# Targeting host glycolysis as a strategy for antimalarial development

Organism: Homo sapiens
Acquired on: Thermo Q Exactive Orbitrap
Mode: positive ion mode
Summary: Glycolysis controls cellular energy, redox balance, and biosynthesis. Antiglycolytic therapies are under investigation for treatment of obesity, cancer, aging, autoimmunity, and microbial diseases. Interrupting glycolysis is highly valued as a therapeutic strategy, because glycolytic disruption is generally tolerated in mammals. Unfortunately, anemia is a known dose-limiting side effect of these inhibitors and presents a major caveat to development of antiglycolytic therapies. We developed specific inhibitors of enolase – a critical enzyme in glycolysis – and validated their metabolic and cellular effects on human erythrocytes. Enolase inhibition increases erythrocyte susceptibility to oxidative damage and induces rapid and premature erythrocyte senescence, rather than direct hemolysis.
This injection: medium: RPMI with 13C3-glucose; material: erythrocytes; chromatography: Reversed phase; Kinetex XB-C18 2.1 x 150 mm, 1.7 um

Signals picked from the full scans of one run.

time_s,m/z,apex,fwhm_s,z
5,207.925,5.8e4,14,-
5,180.915,5.5e4,5,-
5,103.051,5.3e4,7,-
6,198.906,6.1e4,5,-
6,122.020,4.5e4,5,-
6,151.148,4.3e4,5,-
7,120.045,5.0e4,6,-
7,146.935,4.7e4,8,-
9,98.014,4.5e4,5,-
9,131.123,6.1e4,4,-
10,129.055,7.4e4,8,-
10,392.288,5.9e4,15,-
11,186.076,5.4e4,10,-
11,131.123,6.0e4,5,-
12,100.080,5.5e4,4,-
13,178.058,6.5e4,11,-
13,228.899,6.4e4,21,-
13,185.129,5.6e4,5,-
13,140.046,5.1e4,5,-
13,129.053,7.3e4,28,-
14,126.092,5.4e4,6,-
14,284.961,5.2e4,7,-
14,170.081,5.2e4,5,-
14,87.064,5.1e4,6,-
14,120.045,4.4e4,5,-
15,131.123,6.7e4,8,-
15,100.080,6.0e4,9,-
17,192.160,6.1e4,5,-
17,157.086,5.5e4,9,-
17,193.144,5.9e4,15,-
17,519.139,5.6e4,9,-
19,122.547,5.5e4,4,-
21,223.989,6.6e4,13,-
21,182.093,4.8e4,5,-
21,110.911,6.1e4,20,-
21,126.066,5.6e4,15,-
22,175.108,5.7e4,12,-
22,209.190,4.9e4,3,-
23,131.123,6.7e4,12,-
25,126.103,7.6e4,40,-
25,266.233,6.3e4,16,-
26,129.055,8.5e4,27,-
26,122.547,7.6e4,4,-
26,207.159,7.1e4,17,-
26,163.148,6.2e4,7,-
26,191.082,5.5e4,9,-
27,218.984,7.3e4,8,-
27,145.035,6.2e4,5,-
28,109.077,6.5e4,6,-
28,239.089,6.4e4,7,-
28,280.868,6.2e4,5,-
28,196.957,6.2e4,7,-
28,116.002,6.1e4,11,-
28,163.050,6.1e4,5,-
28,168.066,5.9e4,9,-
29,91.058,5.8e4,5,-
29,154.061,5.6e4,8,-
30,116.090,5.6e4,10,-
31,111.092,5.6e4,7,-
31,245.079,9.5e4,44,-
31,159.065,6.8e4,25,-
32,175.942,8.1e4,48,-
33,131.534,7.0e4,4,-
35,122.097,5.6e4,11,-
35,156.066,5.4e4,6,-
36,99.014,1.2e5,22,-
36,152.128,7.0e4,37,-
36,188.979,6.8e4,5,-
36,100.933,5.9e4,5,-
36,293.855,6.9e4,32,-
36,191.164,6.5e4,40,-
36,137.046,5.8e4,7,-
37,294.863,7.7e4,15,-
37,217.003,5.2e4,10,-
38,111.092,6.6e4,9,-
38,419.316,6.3e4,11,-
39,104.108,5.9e4,15,-
39,183.113,5.4e4,5,-
40,79.028,6.0e4,5,-
40,99.014,1.5e5,3,-
40,180.915,8.8e4,41,-
40,146.982,7.9e4,15,-
40,119.951,7.1e4,6,-
40,131.123,7.1e4,7,-
40,198.925,6.8e4,15,-
40,219.174,6.1e4,13,-
40,115.059,5.6e4,7,-
41,211.941,2.2e5,42,-
41,195.949,2.0e5,45,-
41,128.971,1.1e5,38,-
41,161.012,7.5e4,10,-
42,221.941,8.7e4,52,-
42,111.522,8.2e4,5,-
42,164.071,5.5e4,4,-
44,99.014,1.7e5,7,-
45,122.547,1.2e5,21,-
45,102.536,7.4e4,9,-
45,122.097,5.3e4,5,-
46,129.054,7.2e4,7,-
46,163.148,6.6e4,15,-
47,108.518,1.3e5,38,-
47,131.534,6.9e4,12,-
48,196.957,1.0e5,26,-
48,155.994,6.3e4,11,-
48,133.975,2.0e5,39,-
48,150.014,7.5e4,33,-
49,125.964,1.8e5,39,-
49,275.889,1.6e5,37,-
49,89.941,1.3e5,41,-
49,223.944,1.2e5,44,-
50,238.928,1.6e5,38,-
50,99.014,1.6e5,3,-
50,236.939,9.5e4,33,-
50,185.984,9.2e4,41,-
50,179.972,8.8e4,29,-
50,109.023,8.1e4,13,-
50,355.855,7.5e4,44,-
50,207.159,7.3e4,8,-
50,120.056,6.9e4,21,-
50,149.117,6.8e4,44,-
50,164.071,6.7e4,5,-
50,255.232,6.0e4,9,-
50,156.966,2.7e5,45,-
50,116.967,2.1e5,42,-
50,97.515,1.8e5,32,-
50,126.956,1.6e5,42,-
50,217.957,1.5e5,34,-
50,202.988,1.2e5,31,-
50,114.957,9.7e4,33,-
50,215.912,8.6e4,36,-
50,317.105,6.8e4,7,-
50,161.060,6.5e4,16,-
50,99.092,6.5e4,38,-
50,129.952,6.0e4,17,-
50,191.082,5.4e4,7,-
51,303.884,2.9e5,41,-
51,153.956,2.9e5,39,-
51,163.965,2.7e5,41,-
51,72.938,2.7e5,31,-
51,140.996,2.6e5,32,-
51,140.962,2.4e5,38,-
51,157.974,2.4e5,23,-
51,145.955,2.2e5,39,-
51,98.962,2.2e5,32,-
51,201.008,2.1e5,46,-
51,118.968,2.0e5,41,-
51,155.974,1.9e5,37,-
51,90.508,1.8e5,41,-
51,241.884,1.7e5,21,-
51,234.957,1.7e5,37,-
51,108.959,1.5e5,29,-
51,303.058,1.5e5,35,-
51,210.933,1.5e5,37,-
51,259.894,1.3e5,23,-
51,181.951,1.3e5,41,-
51,142.991,1.0e5,36,-
51,258.887,9.8e4,29,-
51,96.962,9.7e4,40,-
51,100.933,9.4e4,20,-
51,173.985,9.2e4,25,-
51,88.005,8.1e4,39,-
51,104.043,7.9e4,10,-
51,112.956,7.6e4,29,-
51,304.892,7.5e4,9,-
51,166.050,7.5e4,31,-
51,280.868,7.5e4,9,-
51,119.951,7.3e4,11,-
51,372.101,7.2e4,6,-
51,188.979,7.1e4,16,-
51,102.128,7.0e4,19,-
51,217.003,6.6e4,7,-
51,198.925,6.5e4,5,-
51,108.045,6.5e4,22,-
51,174.977,6.5e4,5,-
52,117.960,2.8e5,41,-
52,156.991,2.7e5,38,-
52,162.949,2.1e5,31,-
52,144.982,1.9e5,44,-
52,180.990,1.8e5,23,-
52,98.014,1.4e5,36,-
52,78.000,1.3e5,13,-
52,152.995,1.3e5,28,-
52,213.960,1.1e5,34,-
52,111.985,1.1e5,36,-
52,287.889,9.2e4,12,-
52,91.505,8.3e4,20,-
52,363.253,7.8e4,12,-
52,158.003,7.6e4,34,-
52,126.066,6.2e4,27,-
52,204.967,1.2e5,42,-
52,121.967,1.0e5,42,-
52,219.175,6.3e4,7,-
53,117.935,1.1e5,40,-
53,141.952,9.7e4,46,-
53,135.970,8.9e4,35,-
53,156.066,6.4e4,14,-
54,120.024,9.8e4,50,-
54,161.012,7.7e4,13,-
54,169.159,7.3e4,15,-
54,307.083,7.1e4,28,-
